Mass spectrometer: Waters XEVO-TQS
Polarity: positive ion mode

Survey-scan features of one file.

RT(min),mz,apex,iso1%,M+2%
4.06,217.057,3.1e6,-,-
4.06,158.144,2.7e6,-,-
4.06,177.355,2.5e6,-,-
4.06,88.405,2.2e6,-,-
4.06,250.995,1.9e6,-,-
4.10,110.947,4.3e6,-,-
4.10,112.228,4.2e6,-,-
4.10,131.248,4.1e6,-,-
4.10,160.834,3.9e6,-,-
4.10,110.691,3.8e6,-,-
4.10,87.828,3.7e6,-,-
4.10,128.814,3.4e6,-,-
4.10,113.893,3.3e6,-,-
4.10,130.672,3.1e6,-,-
4.10,113.829,3.0e6,-,-
4.10,113.957,2.7e6,-,-
4.10,148.538,2.6e6,-,-
4.10,117.928,2.5e6,-,-
4.10,198.743,2.5e6,-,-
4.10,171.528,2.5e6,-,-
4.10,118.056,2.0e6,-,-
4.13,111.203,4.9e6,-,-
4.13,114.085,4.2e6,-,-
4.13,110.819,4.1e6,-,-
4.13,111.396,4.0e6,-,-
4.13,102.110,3.4e6,-,-
4.13,170.759,3.2e6,-,-
4.13,74.443,3.0e6,-,-
4.13,194.197,2.6e6,-,-
4.13,143.031,1.9e6,-,-
4.16,148.666,3.8e6,-,-
4.16,222.308,3.1e6,-,-
4.16,222.436,2.9e6,-,-
4.16,157.952,2.7e6,-,-
4.16,198.871,2.5e6,-,-
4.16,157.824,2.4e6,-,-
4.16,177.547,2.2e6,-,-
4.20,130.992,5.3e6,-,-
4.20,131.056,5.3e6,-,-
4.20,130.928,4.9e6,-,-
4.20,131.312,4.5e6,-,-
4.20,131.376,3.6e6,-,-
4.20,194.069,2.9e6,-,-
4.20,193.812,2.8e6,-,-
4.20,138.997,2.3e6,-,-
4.23,323.350,3.7e6,-,-
4.23,118.120,3.4e6,-,-
4.23,129.007,3.4e6,-,-
4.23,88.341,3.3e6,-,-
4.27,150.267,3.3e6,-,-
4.27,128.942,2.9e6,-,-
4.27,158.336,2.4e6,-,-
4.27,158.080,2.3e6,-,-
4.30,195.157,3.8e6,-,-
4.30,194.773,3.4e6,-,-
4.30,311.312,3.2e6,-,-
4.30,178.636,2.8e6,-,-
4.30,129.263,2.1e6,-,-
4.33,161.410,3.1e6,-,-
4.33,114.213,2.4e6,-,-
4.37,193.941,3.7e6,-,-
4.37,149.307,3.7e6,-,-
4.37,149.243,3.7e6,-,-
4.37,227.559,3.0e6,-,-
4.37,87.700,3.0e6,-,-
4.37,149.883,2.3e6,-,-
4.40,199.063,3.3e6,-,-
4.40,180.877,3.1e6,-,-
4.40,117.864,2.2e6,-,-
4.44,194.133,3.1e6,-,-
4.44,129.071,2.9e6,-,-
4.44,199.319,2.8e6,-,-
4.47,177.675,4.4e6,-,-
4.50,194.965,3.8e6,-,-
4.50,161.090,3.5e6,-,-
4.50,166.917,3.5e6,-,-
4.50,226.150,3.2e6,-,-
4.50,216.993,3.1e6,-,-
4.50,293.640,2.9e6,-,-
4.50,216.929,2.7e6,-,-
4.50,216.801,2.5e6,-,-
4.54,221.796,4.0e6,-,-
4.54,226.662,3.4e6,-,-
4.54,158.272,3.1e6,-,-
4.54,329.241,2.5e6,-,-
4.57,88.341,3.9e6,-,-
4.57,181.197,3.6e6,-,-
4.61,295.753,3.5e6,-,-
4.64,195.221,3.7e6,-,-
4.64,149.371,3.6e6,-,-
4.64,114.213,3.5e6,-,-
4.64,250.995,3.4e6,-,-
4.64,180.749,3.3e6,-,-
4.64,371.115,3.1e6,-,-
4.64,371.243,2.8e6,-,-
4.67,221.860,5.3e6,-,-
4.67,199.255,3.4e6,-,-
4.71,310.992,4.9e6,-,-
4.71,88.020,4.2e6,-,-
4.71,238.765,3.8e6,-,-
4.71,281.538,3.4e6,-,-
4.71,180.813,3.2e6,-,-
4.71,371.563,3.2e6,-,-
4.71,222.372,2.9e6,-,-
4.74,222.052,4.2e6,-,-
4.74,293.576,4.1e6,-,-
4.74,295.689,4.0e6,-,-
4.74,222.116,4.0e6,-,-
4.74,251.443,3.6e6,-,-
4.74,194.197,3.6e6,-,-
4.78,324.823,1.4e7,-,-
4.78,322.582,1.0e7,-,-
4.78,323.094,9.7e6,-,-
4.78,281.346,5.3e6,-,-
4.78,226.790,5.2e6,-,-
4.78,180.685,3.1e6,-,-
4.81,161.154,9.3e6,-,-
4.81,161.218,8.5e6,-,-
4.81,161.282,8.3e6,-,-
4.81,237.164,7.5e6,-,-
4.81,164.868,7.4e6,-,-
4.81,161.026,6.9e6,-,-
4.81,281.026,6.9e6,-,-
4.81,161.346,6.4e6,-,-
4.81,160.898,6.4e6,-,-
4.81,160.770,5.7e6,-,-
4.81,221.988,4.8e6,-,-
4.81,221.732,4.6e6,-,-
4.81,310.736,4.1e6,-,-
4.81,217.057,3.9e6,-,-
4.81,222.308,3.8e6,-,-
4.81,281.474,3.5e6,-,-
4.81,370.795,3.4e6,-,-
4.81,182.990,2.9e6,-,-
4.84,237.804,1.4e7,-,-
4.84,281.218,6.9e6,-,-
4.84,235.051,6.4e6,-,-
4.88,237.356,1.1e7,-,-
4.88,325.271,9.2e6,-,-
4.88,311.056,7.9e6,-,-
4.88,311.312,6.4e6,-,-
4.88,310.928,5.6e6,-,-
4.88,311.376,5.4e6,-,-
4.88,371.435,3.8e6,-,-
4.88,266.619,3.7e6,-,-
4.88,325.527,3.2e6,-,-
4.91,235.883,5.7e7,-,-
4.91,236.908,7.8e6,-,-
4.91,236.780,7.1e6,-,-
4.91,227.046,7.0e6,-,-
4.91,237.228,6.7e6,-,-
4.91,238.444,5.7e6,-,-
4.91,266.939,4.9e6,-,-
4.91,327.448,4.6e6,-,-
4.91,266.747,3.8e6,-,-
4.91,87.956,3.8e6,-,-
4.95,235.819,6.4e7,-,-
4.95,235.755,5.9e7,-,-
4.95,236.139,5.9e7,-,-
4.95,235.947,5.8e7,-,-
4.95,236.011,5.8e7,-,-
4.95,233.898,5.8e7,-,-
4.95,235.691,5.6e7,-,-
4.95,236.203,5.4e7,-,-
4.95,236.267,4.9e7,-,-
4.95,235.627,4.9e7,-,-
4.95,235.563,4.3e7,-,-
4.95,236.331,4.1e7,-,-
4.95,236.459,2.1e7,-,-
4.95,238.060,1.7e7,-,-
4.95,237.612,1.2e7,-,-
4.95,236.587,1.2e7,-,-
4.95,233.322,1.1e7,-,-
4.95,238.252,1.1e7,-,-
4.95,236.651,9.7e6,-,-
4.95,238.380,8.2e6,-,-
4.95,236.716,7.4e6,-,-
4.95,250.098,6.2e6,-,-
4.95,234.731,5.9e6,-,-
4.95,267.259,5.7e6,-,-
4.95,227.367,5.3e6,-,-
4.95,267.003,5.3e6,-,-
4.95,216.993,5.1e6,-,-
4.95,180.941,4.9e6,-,-
4.95,239.277,4.9e6,-,-
4.95,251.251,4.8e6,-,-
4.95,238.508,4.7e6,-,-
4.95,221.924,4.5e6,-,-
4.95,222.244,4.4e6,-,-
4.95,166.981,4.2e6,-,-
4.95,171.464,4.0e6,-,-
4.95,74.443,3.8e6,-,-
4.95,250.867,3.4e6,-,-
4.98,250.291,5.9e6,-,-
4.98,322.325,5.8e6,-,-
4.98,267.195,5.8e6,-,-
4.98,250.675,4.9e6,-,-
4.98,266.811,4.7e6,-,-
4.98,87.828,4.6e6,-,-
4.98,250.739,4.5e6,-,-
